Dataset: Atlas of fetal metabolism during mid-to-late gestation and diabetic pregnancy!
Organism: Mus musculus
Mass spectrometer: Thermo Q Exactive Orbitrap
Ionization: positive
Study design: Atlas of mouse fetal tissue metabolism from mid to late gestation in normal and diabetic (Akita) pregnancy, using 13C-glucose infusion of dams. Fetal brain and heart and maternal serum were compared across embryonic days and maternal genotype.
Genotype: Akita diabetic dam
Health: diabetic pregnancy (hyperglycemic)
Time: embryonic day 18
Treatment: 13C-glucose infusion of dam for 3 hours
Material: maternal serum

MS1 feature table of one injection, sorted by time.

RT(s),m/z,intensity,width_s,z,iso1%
770,175.146,6.8e4,34,-,-
770,212.178,3.7e4,44,-,-
770,246.133,9.7e3,230,-,-
770,280.934,8.9e3,87,-,-
770,365.205,7.1e3,196,-,-
770,127.075,7.0e3,209,-,-
774,211.116,2.3e4,27,-,-
774,144.113,1.3e4,24,-,-
774,203.183,1.2e4,223,-,-
774,139.050,9.1e3,223,-,-
774,153.091,7.6e3,199,-,-
774,357.972,7.3e3,69,-,-
774,134.045,7.0e3,199,-,-
774,183.101,6.0e3,31,-,-
777,313.982,2.5e4,143,-,-
777,190.131,2.1e4,27,-,-
777,189.125,1.0e4,24,-,-
777,184.133,8.1e3,216,-,-
777,113.071,6.6e3,37,-,-
777,184.966,6.0e3,62,-,-
780,175.182,3.4e4,38,-,-
780,391.959,2.6e4,118,1,23
780,322.909,2.2e4,185,-,-
780,158.081,1.8e4,243,-,-
780,244.932,1.6e4,199,-,-
780,189.065,1.5e4,31,-,-
780,212.072,1.0e4,41,-,-
780,402.874,9.0e3,140,-,-
780,380.893,8.7e3,104,-,-
780,421.320,7.9e3,189,-,-
780,157.097,7.8e3,199,-,-
780,171.088,7.3e3,66,-,-
780,136.061,7.2e3,189,-,-
780,342.169,6.2e3,192,-,-
780,189.113,6.0e3,31,-,-
784,396.914,2.3e4,164,-,-
784,673.226,9.4e3,35,-,-
784,330.072,8.4e3,157,-,-
784,148.096,7.9e3,203,-,-
784,246.921,7.9e3,186,-,-
784,165.113,6.2e3,105,-,-
787,144.982,3.4e4,280,-,-
787,257.149,1.0e4,24,-,-
787,295.972,9.9e3,93,-,-
787,302.916,8.9e3,112,-,-
787,200.183,7.7e3,206,-,-
787,317.941,6.9e3,49,-,-
787,312.986,6.6e3,104,-,-
787,399.889,6.6e3,147,-,-
791,400.886,2.2e4,185,-,-
791,318.937,1.8e4,168,-,-
791,176.961,1.4e4,168,-,-
791,309.093,9.6e3,136,-,-
791,147.101,9.0e3,27,-,-
791,324.898,7.7e3,161,-,-
794,173.080,8.3e3,196,-,-
794,395.918,6.9e3,116,-,-
794,129.091,6.7e3,186,-,-
798,175.086,1.1e4,14,-,-
798,274.022,9.7e3,14,-,-
798,385.027,4.9e3,18,-,-
798,174.149,4.6e3,28,-,-
801,251.069,7.4e3,116,-,-
801,147.120,6.4e3,32,-,-
805,240.924,6.1e3,84,-,-
805,481.014,5.3e3,14,-,-
808,207.091,6.6e3,35,-,-
812,147.108,1.5e4,42,-,-
812,89.071,7.9e3,176,-,-
812,434.037,7.0e3,133,-,-
812,390.963,6.6e3,49,-,-
812,201.112,6.3e3,162,-,-
812,150.076,5.7e3,32,-,-
815,321.912,7.1e3,151,-,-
819,212.126,3.7e4,25,-,-
819,212.174,2.8e4,39,-,-
819,408.992,1.1e4,14,-,-
819,387.010,8.7e3,14,-,-
819,190.143,6.4e3,165,-,-
819,188.091,5.2e3,38,-,-
822,257.932,2.2e5,28,-,-
822,262.887,7.3e4,32,-,-
822,274.958,6.4e4,32,-,-
822,279.914,3.9e4,32,-,-
822,212.060,3.6e4,39,-,-
822,284.869,3.5e4,35,-,-
822,434.890,3.3e4,28,-,-
822,325.895,1.1e4,38,-,-
822,332.053,8.7e3,168,-,-
822,300.843,8.5e3,28,-,-
822,382.199,5.6e3,21,-,-
822,95.061,4.4e3,14,-,-
826,417.864,1.4e4,28,-,-
826,306.851,1.0e4,35,-,-
826,439.846,9.9e3,28,-,-
826,278.861,8.0e3,21,-,-
826,212.117,7.2e3,28,-,-
826,201.123,5.5e3,49,-,-
829,215.015,7.8e4,157,-,-
829,212.177,3.9e4,10,-,-
829,175.180,2.5e4,10,-,-
829,212.053,1.1e4,81,-,-
829,401.246,8.0e3,192,-,-
829,104.099,6.1e3,17,-,-
829,186.123,4.9e3,74,-,-
833,337.898,1.4e5,28,-,-
833,354.924,9.8e4,28,-,-
833,315.079,9.4e4,88,1,11
833,76.040,4.8e4,171,-,-
833,342.853,4.4e4,28,-,-
833,315.157,2.3e4,194,-,-
833,142.086,1.3e4,246,-,-
833,136.042,1.1e4,171,-,-
833,215.163,9.8e3,223,-,-
833,282.221,8.8e3,213,-,-
833,185.117,7.8e3,199,-,-
836,359.880,4.4e4,32,-,-
836,364.835,3.4e4,28,-,-
836,289.047,1.2e4,24,-,-
836,386.817,1.1e4,35,-,-
836,134.081,6.8e3,155,-,-
836,192.167,6.0e3,56,-,-
836,118.051,5.6e3,53,-,-
836,147.101,5.2e3,32,-,-
836,200.164,4.8e3,35,-,-
836,286.200,4.4e3,39,-,-
840,212.128,4.2e4,56,-,-
840,175.144,3.1e4,46,-,-
840,216.019,1.9e4,161,-,-
840,204.122,1.0e4,209,-,-
840,230.990,1.0e4,129,-,-
840,212.078,7.7e3,176,-,-
840,104.082,6.4e3,123,-,-
840,205.118,6.1e3,148,-,-
843,257.152,2.8e4,159,-,-
843,158.922,1.3e4,199,-,-
843,120.102,5.9e3,39,-,-
843,113.071,5.6e3,151,-,-
847,164.091,1.7e4,270,-,-
847,141.113,1.3e4,226,-,-
847,217.022,1.2e4,143,-,-
847,235.117,7.1e3,169,-,-
847,181.089,6.8e3,150,-,-
847,195.065,6.7e3,176,-,-
847,229.154,5.7e3,155,-,-
847,401.886,5.5e3,21,-,-
850,166.107,1.2e4,230,-,-
850,118.073,6.6e3,186,-,-
850,204.117,5.1e3,39,-,-
850,220.177,4.9e3,42,-,-
857,212.174,3.4e4,25,-,-
857,198.943,1.3e4,164,-,-
857,199.997,7.1e3,148,-,-
857,212.068,6.2e3,49,-,-
861,212.058,2.7e4,42,-,-
861,105.074,2.0e4,209,-,-
861,135.080,6.3e3,144,-,-
861,142.938,6.2e3,130,-,-
861,168.096,6.2e3,155,-,-
861,151.086,5.5e3,137,-,-
861,161.092,5.3e3,119,-,-
861,187.107,5.1e3,42,-,-
861,189.123,5.1e3,95,-,-
861,238.001,4.8e3,28,-,-
864,185.092,4.6e3,18,-,-
868,212.013,3.9e4,169,-,-
868,196.080,8.5e3,189,-,-
868,342.201,7.2e3,102,-,-
868,104.043,6.4e3,144,-,-
868,118.051,6.3e3,70,-,-
868,171.053,5.6e3,53,-,-
875,195.087,1.4e4,246,-,-
875,185.153,5.0e3,81,-,-
879,212.123,1.4e4,32,-,-
879,427.930,7.0e3,95,-,-
879,150.026,5.4e3,88,-,-
879,216.122,4.6e3,43,-,-
882,212.114,1.1e4,81,-,-
882,414.875,6.2e3,92,-,-
886,331.943,9.6e3,130,-,-
886,352.936,7.1e3,123,-,-
886,202.107,6.8e3,151,-,-
886,274.175,6.3e3,67,-,-
886,367.910,6.1e3,74,-,-
886,412.887,5.3e3,35,-,-
886,416.026,4.5e3,25,-,-
889,261.120,4.0e4,188,-,-
889,311.944,1.4e4,106,-,-
889,278.902,6.6e3,95,-,-
889,169.085,4.9e3,28,-,-
893,136.021,4.6e4,35,-,-
893,346.981,4.3e4,109,1,18
893,212.061,4.0e4,56,-,-
893,212.015,2.6e4,21,-,-
893,432.886,1.6e4,109,-,-
893,212.108,9.7e3,206,-,-
893,352.970,9.3e3,102,-,-
893,355.943,6.8e3,127,-,-
893,145.097,6.6e3,169,-,-
893,104.059,6.4e3,120,-,-
893,118.120,5.9e3,28,-,-
893,200.128,5.7e3,172,-,-
893,180.101,4.5e3,28,-,-
893,242.157,4.5e3,25,-,-
896,212.176,3.5e4,46,-,-
896,256.983,1.3e4,130,-,-
896,194.098,7.4e3,99,-,-
896,171.172,6.3e3,39,-,-
896,218.138,6.2e3,183,-,-
896,104.099,5.4e3,35,-,-
896,335.944,5.0e3,63,-,-
896,236.112,4.9e3,18,-,-
896,390.011,4.5e3,28,-,-
900,212.126,3.9e4,35,-,-
900,375.936,3.6e4,127,-,-
900,452.879,2.2e4,109,-,-
900,370.981,2.2e4,102,-,-
900,277.956,1.5e4,127,-,-
900,240.047,1.1e4,155,-,-
900,545.996,1.1e4,109,-,-
900,223.979,6.2e3,116,-,-
900,334.960,6.0e3,91,-,-
900,180.002,5.7e3,46,-,-
900,253.966,5.2e3,71,-,-
900,264.158,4.7e3,28,-,-
903,122.081,4.4e4,223,-,-
903,212.059,3.3e4,18,-,-
903,233.967,1.9e4,134,-,-
903,294.024,1.0e4,127,-,-
903,280.983,9.9e3,148,-,-
903,212.051,9.4e3,63,-,-
903,277.094,8.5e3,127,-,-
903,191.110,7.8e3,199,-,-
903,144.043,6.4e3,109,-,-
903,118.051,6.2e3,74,-,-
903,541.041,5.3e3,43,-,-
903,471.882,4.8e3,25,-,-
907,274.993,3.7e4,127,-,-
907,212.086,3.1e4,165,-,-
907,235.080,2.4e4,216,-,-
907,173.016,1.8e4,134,-,-
907,257.967,9.2e3,155,-,-
907,313.954,9.0e3,113,-,-
907,308.998,7.1e3,84,-,-
907,313.933,6.7e3,88,-,-
907,171.088,6.7e3,78,-,-
907,352.920,6.5e3,81,-,-
907,316.990,6.5e3,81,-,-
907,138.055,5.1e3,18,-,-
907,300.200,4.3e3,70,-,-
910,376.936,5.4e3,88,-,-
910,188.091,4.6e3,35,-,-
910,447.924,4.5e3,53,-,-
914,193.094,8.2e4,120,-,-
914,351.936,5.3e4,120,-,-
914,136.021,4.6e4,21,-,-
914,250.993,4.1e4,123,-,-
914,209.068,4.1e4,99,-,-
914,198.000,3.8e4,137,-,-
914,251.977,2.9e4,127,-,-
914,220.925,2.9e4,185,-,-
914,373.944,2.1e4,109,-,-
914,140.959,9.8e3,159,-,-
914,354.034,9.3e3,192,-,-
914,275.977,9.2e3,134,-,-
914,434.865,8.7e3,99,-,-
914,218.936,7.3e3,151,-,-
914,377.924,6.6e3,116,-,-
914,496.868,6.5e3,60,-,-
914,299.956,5.3e3,63,-,-
914,225.122,5.1e3,56,-,-
914,91.054,4.6e3,127,-,-
917,197.016,7.2e4,144,-,-
917,378.899,2.8e4,120,1,21
917,174.000,1.9e4,134,-,-
917,269.004,1.5e4,123,-,-
917,221.016,1.2e4,141,-,-
917,117.070,9.0e3,206,-,-
917,538.837,8.4e3,78,-,-
917,167.106,7.1e3,192,-,-
917,224.128,5.9e3,176,-,-
917,155.990,5.8e3,99,-,-
917,117.139,5.4e3,166,-,-
917,274.273,5.1e3,32,-,-
917,275.956,4.9e3,56,-,-
917,353.934,4.9e3,21,-,-
921,297.959,4.6e4,141,-,-
921,454.867,1.5e4,120,-,-
921,173.136,8.9e3,216,-,-
921,173.116,8.3e3,199,-,-
921,200.164,4.5e3,70,-,-
921,315.148,4.0e3,32,-,-
924,203.052,2.7e4,116,-,-
924,212.178,2.5e4,63,-,-
924,572.824,4.6e3,39,-,-
924,221.073,4.6e3,24,-,-
928,199.979,6.6e3,123,-,-
928,450.009,6.2e3,95,-,-
928,436.857,5.5e3,77,-,-
928,344.891,5.3e3,56,-,-
928,298.958,5.2e3,67,-,-
928,149.059,4.1e3,14,-,-
931,202.068,4.7e4,95,1,18
931,418.891,3.9e4,109,1,19
931,274.943,2.1e4,123,-,-
931,126.052,2.1e4,60,-,-
931,300.921,1.4e4,88,-,-
931,216.047,1.1e4,130,-,-
931,208.088,1.0e4,84,-,-
931,390.876,7.1e3,92,-,-
931,252.048,6.0e3,81,-,-
931,156.002,5.7e3,67,-,-
931,462.881,5.6e3,70,-,-
931,272.032,5.2e3,92,-,-
931,146.165,4.3e3,21,-,-
935,374.902,4.3e4,109,1,15
935,212.014,3.1e4,56,-,-
935,438.839,1.4e4,77,-,-
935,476.850,8.9e3,77,-,-
935,258.979,8.4e3,85,-,-
935,118.053,5.8e3,42,-,-
935,235.977,5.6e3,99,-,-
935,209.072,4.9e3,42,-,-
938,142.948,1.1e5,199,-,-
938,250.050,7.2e4,123,-,-
938,273.959,6.5e4,120,-,-
938,195.982,3.3e4,92,-,-
938,242.906,1.3e4,127,-,-
938,536.861,1.2e4,74,-,-
938,145.018,1.1e4,119,-,-
938,212.074,1.1e4,28,-,-
938,158.165,1.1e4,60,-,-
938,142.026,1.0e4,49,-,-
938,215.076,9.9e3,137,-,-
938,222.945,9.2e3,78,-,-
938,218.042,9.1e3,60,-,-
938,212.137,7.0e3,39,-,-
938,240.918,6.9e3,95,-,-
938,102.013,6.1e3,99,-,-
938,376.890,5.4e3,60,-,-
938,84.045,5.1e3,60,-,-
938,239.013,4.2e3,32,-,-
938,204.159,4.1e3,35,-,-
942,296.925,4.0e4,67,-,-
942,180.903,1.3e4,137,-,-
942,266.914,1.3e4,56,-,-
942,120.024,1.2e4,130,-,-
942,262.906,6.5e3,151,-,-
942,157.086,5.7e3,179,-,-
942,356.888,5.0e3,35,-,-
945,143.039,1.4e5,155,-,-
945,219.982,4.0e4,109,-,-
945,378.873,1.5e4,46,-,-
945,196.966,1.4e4,88,-,-
945,162.070,1.3e4,151,-,-
945,544.802,6.6e3,28,-,-
945,219.026,6.5e3,42,-,-
945,335.156,6.0e3,53,-,-
945,278.927,5.8e3,21,-,-
949,340.914,3.3e4,53,-,-
949,384.904,1.3e4,63,-,-
949,178.968,9.1e3,78,-,-
949,160.901,7.8e3,92,-,-
949,522.821,7.3e3,39,-,-
952,144.927,1.4e5,46,-,-
952,119.039,7.2e4,137,-,-
952,422.863,2.3e4,53,-,-
952,340.040,1.6e4,42,-,-
952,159.995,1.5e4,53,-,-
952,524.856,1.4e4,32,-,-
952,458.884,1.1e4,46,-,-
952,440.874,1.0e4,60,-,-
952,146.925,1.0e4,56,-,-
952,462.856,9.2e3,39,-,-
952,164.920,7.9e3,49,-,-
952,188.027,7.3e3,39,-,-
952,400.855,5.7e3,25,-,-
956,164.930,9.0e4,60,-,-
956,184.919,6.4e4,39,-,-
956,218.948,4.0e4,39,-,-
956,186.911,3.6e4,39,-,-
956,250.891,3.1e4,32,-,-
956,362.896,2.6e4,35,-,-
956,406.886,2.4e4,35,-,-
956,296.050,2.1e4,46,-,-
956,204.922,1.4e4,39,-,-
956,262.937,1.4e4,35,-,-
956,306.927,1.3e4,32,-,-
956,528.827,1.3e4,32,-,-
956,310.911,9.4e3,39,-,-
956,608.838,8.4e3,25,-,-
956,248.911,8.2e3,35,-,-
956,490.868,7.9e3,18,-,-
956,202.933,6.7e3,25,-,-
956,290.909,5.1e3,14,-,-
960,226.904,3.3e4,24,-,-
960,266.896,2.0e4,17,-,-
960,334.873,1.8e4,17,-,-
960,284.919,1.4e4,25,-,-
960,328.909,1.3e4,25,-,-
